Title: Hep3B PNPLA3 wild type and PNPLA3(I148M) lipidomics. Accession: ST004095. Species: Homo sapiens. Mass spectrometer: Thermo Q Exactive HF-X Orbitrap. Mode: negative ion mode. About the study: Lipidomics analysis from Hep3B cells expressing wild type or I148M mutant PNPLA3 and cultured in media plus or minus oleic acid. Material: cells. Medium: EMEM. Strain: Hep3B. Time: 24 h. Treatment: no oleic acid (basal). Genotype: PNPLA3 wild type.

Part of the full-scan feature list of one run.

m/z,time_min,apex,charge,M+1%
866.5807,12.94,1.9e5,-,-
701.5845,12.94,1.1e5,-,-
860.5427,12.96,3.0e5,-,-
862.5601,12.96,2.7e5,-,-
225.0249,12.96,2.6e5,-,-
1241.2777,12.97,3.5e5,1,117
582.5294,12.97,3.1e5,1,36
882.6133,12.99,3.8e5,-,-
1044.8569,12.99,1.7e5,-,-
483.4416,12.99,9.4e4,-,-
1560.0994,13.00,3.9e5,-,-
851.5097,13.00,2.0e5,-,-
760.3531,13.02,3.4e5,-,-
1579.1471,13.02,2.1e5,-,-
1030.8744,13.05,3.9e5,-,-
850.5003,13.05,3.8e5,-,-
747.6177,13.05,3.1e5,-,-
829.5366,13.05,2.4e5,-,-
303.2326,13.05,2.2e5,-,-
788.5870,13.05,2.1e5,-,-
1500.1015,13.05,1.9e5,1,87
709.6461,13.06,3.8e5,1,43
1578.1393,13.06,3.2e5,-,-
473.2824,13.06,2.1e5,-,-
302.8315,13.06,1.7e5,-,-
1075.8856,13.06,1.6e5,-,-
915.5959,13.07,3.6e5,-,-
898.5049,13.07,2.3e5,-,-
766.9585,13.07,2.2e5,-,-
664.5147,13.09,1.8e5,-,-
481.3321,13.10,2.2e5,-,-
829.5820,13.10,1.4e5,-,-
652.5128,13.12,1.5e5,-,-
802.6151,13.12,1.2e5,-,-
241.9960,13.12,1.1e5,-,-
788.5016,13.12,1.0e5,-,-
784.5114,13.13,1.2e5,-,-
727.6472,13.13,1.0e5,-,-
1594.1018,13.13,9.6e4,-,-
860.5413,13.15,3.8e5,1,70
